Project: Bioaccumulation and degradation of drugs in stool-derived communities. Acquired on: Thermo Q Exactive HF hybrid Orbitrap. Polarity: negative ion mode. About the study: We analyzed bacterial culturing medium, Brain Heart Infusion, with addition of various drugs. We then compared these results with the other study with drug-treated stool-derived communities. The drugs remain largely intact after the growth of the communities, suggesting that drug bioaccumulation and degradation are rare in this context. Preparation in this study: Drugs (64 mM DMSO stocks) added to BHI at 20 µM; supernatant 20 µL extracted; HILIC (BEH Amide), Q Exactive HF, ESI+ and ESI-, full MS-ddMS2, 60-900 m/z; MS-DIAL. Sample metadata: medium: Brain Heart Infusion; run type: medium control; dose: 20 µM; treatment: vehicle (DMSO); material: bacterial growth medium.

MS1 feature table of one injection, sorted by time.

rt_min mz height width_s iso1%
2.44 469.231 1.4e5 3 -
2.44 492.257 1.3e5 3 -
2.45 242.052 9.1e5 4 9
2.45 61.987 8.7e5 3 -
2.45 68.995 8.6e5 9 -
2.45 287.125 8.4e5 3 -
2.45 302.136 6.2e5 2 -
2.45 259.049 5.0e5 2 -
2.45 191.019 4.8e5 3 -
2.45 304.134 4.3e5 2 21
2.45 78.985 3.0e5 2 -
2.45 335.073 2.9e5 2 -
2.45 257.114 2.9e5 4 -
2.45 156.093 2.7e5 3 -
2.45 147.029 2.6e5 5 -
2.45 294.083 2.4e5 2 -
2.45 274.093 2.1e5 3 -
2.45 429.199 2.1e5 2 -
2.45 218.067 1.9e5 3 -
2.45 287.968 1.9e5 2 -
2.45 345.131 1.5e5 3 -
2.45 387.061 1.3e5 3 -
2.45 179.010 1.3e5 6 -
2.46 231.099 9.6e5 3 -
2.46 187.941 8.7e5 3 -
2.46 187.072 8.7e5 2 -
2.46 756.395 7.4e5 3 37
2.46 445.183 7.2e5 3 19
2.46 367.105 3.4e5 3 -
2.46 219.077 3.1e5 2 -
2.46 158.045 2.3e5 3 -
2.46 243.062 2.2e5 3 -
2.46 442.267 1.9e5 3 -
2.46 356.066 1.4e5 3 -
2.46 217.013 1.3e5 4 -
2.46 142.050 1.2e6 3 -
2.46 366.180 6.2e5 3 23
2.46 510.267 5.4e5 3 19
2.46 232.931 4.2e5 3 -
2.46 272.162 4.1e5 3 -
2.46 363.178 3.2e5 3 -
2.46 409.246 2.5e5 3 -
2.46 229.937 2.1e5 3 -
2.46 459.199 2.1e5 2 -
2.46 284.045 1.9e5 4 -
2.46 267.010 1.8e5 4 -
2.46 227.078 1.6e5 2 -
2.46 175.024 1.6e5 3 -
2.46 301.177 1.4e5 3 -
2.46 233.930 1.4e5 2 -
2.46 444.196 1.3e5 2 -
2.46 245.044 1.2e5 3 -
2.47 322.115 7.0e5 2 -
2.47 279.135 6.6e5 3 20
2.47 376.188 4.2e5 3 -
2.47 501.200 2.2e5 3 -
2.47 470.262 2.0e5 3 -
2.47 316.115 2.0e5 3 -
2.47 249.019 1.9e5 3 -
2.47 323.102 1.8e5 2 -
2.47 272.024 1.7e5 2 -
2.47 217.083 1.4e5 2 -
2.48 365.120 8.4e5 2 -
2.48 305.081 7.1e5 2 -
2.48 177.040 4.5e5 2 -
2.48 245.097 3.9e5 3 -
2.48 117.928 3.2e5 3 -
2.48 284.162 3.1e5 3 -
2.48 144.077 2.7e5 2 -
2.48 236.093 2.6e5 2 -
2.48 314.136 2.3e5 4 -
2.48 131.045 2.0e5 2 -
2.48 114.933 2.0e5 3 -
2.48 170.045 1.8e5 5 -
2.48 105.018 1.3e5 5 -
2.48 393.188 1.0e6 4 14
2.48 201.957 5.4e5 2 -
2.48 401.157 5.3e5 2 -
2.48 297.071 5.1e5 1 -
2.48 88.039 4.1e5 2 -
2.48 113.006 3.1e5 2 -
2.48 444.246 2.6e5 2 -
2.48 224.067 2.5e5 3 -
2.48 333.131 2.3e5 4 -
2.48 260.104 2.2e5 3 -
2.48 425.161 1.9e5 3 -
2.48 657.326 1.9e5 3 48
2.48 383.193 1.2e5 3 -
2.49 71.013 1.3e6 5 -
2.49 143.034 1.1e6 3 6
2.49 129.936 5.6e5 2 -
2.49 187.022 4.8e5 2 -
2.49 252.099 2.8e5 2 -
2.49 174.926 2.3e5 2 -
2.49 261.979 1.4e5 3 -
2.49 171.931 1.4e5 3 -
2.49 114.027 1.3e5 3 -
2.50 269.112 7.3e5 2 13
2.50 99.925 5.9e5 3 -
2.50 266.088 2.3e5 2 -
